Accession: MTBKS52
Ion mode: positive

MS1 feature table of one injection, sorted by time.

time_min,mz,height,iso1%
4.88,775.451,3.2e1,-
4.88,1594.338,3.1e1,-
4.88,770.520,2.4e1,-
4.88,1596.334,2.0e1,-
4.88,815.213,1.6e1,-
4.89,649.088,3.5e1,-
4.90,385.129,8.7e1,-
4.91,110.017,2.0e1,-
4.91,566.157,1.8e1,-
4.92,301.070,7.2e1,-
4.93,366.198,3.7e1,-
4.93,706.296,1.8e1,-
4.94,111.983,1.8e1,-
4.95,186.953,3.5e1,-
4.95,389.141,1.9e1,-
4.96,581.143,5.8e1,-
4.96,273.166,2.7e1,-
4.96,130.964,4.8e1,-
4.96,141.960,4.1e1,-
4.96,453.234,2.0e1,-
4.97,182.189,7.2e1,-
4.97,568.161,4.2e1,-
4.98,355.116,4.3e1,-
4.98,580.155,3.3e1,-
4.99,347.068,3.2e1,-
5.00,700.181,8.7e1,-
5.00,596.166,7.0e1,-
5.00,336.194,3.5e1,-
5.02,671.188,6.7e1,-
5.02,283.154,4.7e1,-
5.02,115.966,2.0e1,-
5.02,159.959,1.9e1,-
5.03,569.312,8.7e1,71
5.03,701.182,4.2e1,-
5.03,186.957,3.9e1,-
5.03,209.152,2.8e1,-
5.06,589.196,2.0e1,-
5.06,110.016,1.7e1,-
5.09,186.959,4.2e1,-
5.09,141.957,4.0e1,-
5.09,689.230,1.8e1,-
5.10,599.142,4.6e1,-
5.10,559.143,4.5e1,-
5.11,425.209,4.8e1,-
5.12,127.039,5.0e1,-
5.12,478.102,5.0e1,-
5.13,551.176,4.6e1,-
5.14,596.168,8.3e1,-
5.14,130.967,6.2e1,-
5.15,803.212,3.3e1,-
5.17,112.019,2.0e1,-
5.18,655.183,3.6e1,-
5.18,111.983,2.1e1,-
5.19,283.149,3.4e1,-
5.20,128.952,5.8e1,-
5.20,503.190,5.6e1,-
5.20,578.132,2.7e1,-
5.20,433.246,1.6e1,-
5.21,565.162,2.8e1,-
5.22,115.962,1.7e1,-
5.23,393.187,4.2e1,-
5.23,550.231,2.5e1,-
5.23,209.149,4.8e1,-
5.24,105.033,4.6e1,-
5.25,123.044,4.1e1,-
5.26,115.965,1.9e1,-
5.26,942.806,1.9e1,-
5.27,149.028,6.5e1,-
5.29,493.663,4.0e1,-
5.29,1041.180,3.6e1,-
5.29,515.123,2.5e1,-
5.30,1530.285,7.2e1,92
5.30,525.119,5.9e1,-
5.30,509.128,2.6e1,-
5.30,1018.268,2.6e1,-
5.32,999.231,4.8e1,-
5.32,415.153,3.5e1,-
5.33,301.072,2.7e1,-
5.33,772.215,2.0e1,-
5.34,209.153,2.8e1,-
5.34,416.271,3.4e1,-
5.35,191.143,8.3e1,-
5.35,393.185,7.6e1,-
5.35,133.102,6.0e1,-
5.35,771.202,3.4e1,-
5.36,787.202,4.1e1,-
5.36,993.283,3.0e1,-
5.36,111.982,2.2e1,-
5.37,223.130,5.4e1,-
5.39,285.174,2.0e1,-
5.40,835.260,6.3e1,53
5.40,141.958,4.6e1,-
5.41,145.929,2.3e1,-
5.42,845.217,3.6e1,-
5.42,115.963,1.9e1,-
5.43,758.184,1.9e1,55
5.45,719.207,8.3e1,-
5.45,186.953,3.2e1,-
5.46,720.225,4.9e1,-
5.46,149.023,2.3e1,-
